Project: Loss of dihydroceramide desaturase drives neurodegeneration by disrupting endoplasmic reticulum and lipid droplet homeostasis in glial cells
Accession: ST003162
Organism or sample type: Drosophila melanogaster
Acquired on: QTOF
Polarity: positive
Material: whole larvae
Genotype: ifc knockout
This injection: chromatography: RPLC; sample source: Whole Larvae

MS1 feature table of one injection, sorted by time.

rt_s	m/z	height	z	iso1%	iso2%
878	878.454	1.6e3	1	86	-
879	788.543	3.3e3	1	56	21
879	827.457	2.4e3	-	-	-
879	599.503	1.5e3	-	-	-
879	198.953	1.3e3	-	-	-
879	776.232	6.8e3	1	69	55
879	797.503	1.5e3	-	-	-
879	149.024	1.3e3	-	-	-
880	529.386	6.2e3	1	39	-
880	793.498	1.6e3	-	-	-
880	545.360	4.3e3	1	37	19
880	520.436	1.7e3	-	-	-
881	85.051	2.5e3	-	-	-
881	441.298	2.2e3	1	44	-
881	242.917	1.3e3	-	-	-
881	113.081	2.1e3	-	-	-
881	425.215	1.8e3	-	-	-
881	90.977	1.5e3	-	-	-
881	326.378	1.4e3	-	-	-
882	517.386	4.8e3	1	27	-
882	533.360	3.2e3	1	47	-
882	451.412	2.6e3	1	45	-
882	220.935	2.2e3	-	-	-
882	512.428	2.0e3	-	-	-
882	225.210	2.0e3	-	-	-
882	239.225	3.9e3	1	19	35
882	317.241	1.8e3	-	-	-
882	111.091	1.6e3	-	-	-
882	504.354	1.5e3	-	-	-
882	391.285	1.3e3	-	-	-
883	93.037	1.6e3	-	-	-
883	568.460	1.5e3	-	-	-
883	905.476	1.4e3	-	-	-
884	888.494	7.2e3	1	47	17
884	739.513	6.7e3	2	84	-
884	860.643	2.4e3	-	-	-
884	940.507	2.3e3	-	-	-
884	882.478	1.7e3	1	64	-
884	956.481	1.6e3	1	60	-
884	904.466	1.3e3	-	-	-
884	810.480	8.7e3	-	-	-
884	950.464	3.0e3	1	57	-
884	729.024	2.3e3	-	-	-
884	853.473	2.1e3	1	48	-
884	813.483	1.9e3	-	-	-
884	429.430	1.8e3	-	-	-
884	866.497	1.6e3	-	-	-
884	934.484	1.6e3	1	61	-
884	760.584	1.3e3	-	-	-
884	447.347	1.3e3	-	-	-
885	928.483	4.9e3	1	52	-
885	1104.278	3.8e3	2	139	-
885	814.490	2.9e3	-	-	-
885	1151.279	2.7e3	2	122	-
885	1456.033	2.6e3	1	96	77
885	872.471	2.4e3	1	71	-
885	836.481	2.3e3	-	-	-
885	1469.042	1.4e3	2	152	-
885	1434.052	6.5e3	1	71	37
885	850.488	2.6e3	1	85	-
885	1458.547	1.7e3	2	132	-
885	761.009	1.5e3	-	-	-
885	1185.271	1.5e3	2	135	-
886	1140.784	4.9e3	2	87	-
886	1146.267	1.6e3	2	144	-
886	1498.025	1.5e3	-	-	-
886	1119.293	4.3e3	-	-	-
886	1148.271	2.0e3	2	129	-
886	1516.544	1.9e3	-	-	-
886	1159.773	1.8e3	2	114	-
886	1512.033	1.6e3	2	91	-
886	1517.045	1.6e3	-	-	-
886	1126.275	1.6e3	-	-	-
886	1550.035	1.5e3	2	96	-
886	1525.541	1.3e3	-	-	-
887	735.554	4.8e3	-	-	-
887	384.747	2.3e3	2	56	-
887	1217.257	1.6e3	-	-	-
887	1479.040	1.4e3	2	141	-
887	750.517	2.9e3	-	-	-
887	1511.532	1.8e3	-	-	-
887	1513.034	1.8e3	2	97	-
887	1119.793	1.5e3	-	-	-
887	775.520	1.4e3	2	92	-
887	1157.765	1.4e3	-	-	-
888	636.460	7.4e3	1	41	-
888	1106.293	6.1e3	2	146	-
888	784.008	2.0e3	-	-	-
888	799.513	1.7e3	-	-	-
888	125.000	1.7e3	-	-	-
888	1522.036	2.8e3	-	-	-
888	1114.277	2.7e3	2	132	-
888	1561.026	1.6e3	1	103	-
888	1491.035	1.6e3	-	-	-
888	1205.765	1.5e3	-	-	-
889	184.074	8.7e3	-	-	-
889	1539.043	2.6e3	1	86	55
889	1525.039	1.4e3	-	-	-
889	910.636	1.4e3	-	-	-
889	749.513	4.5e3	2	105	-
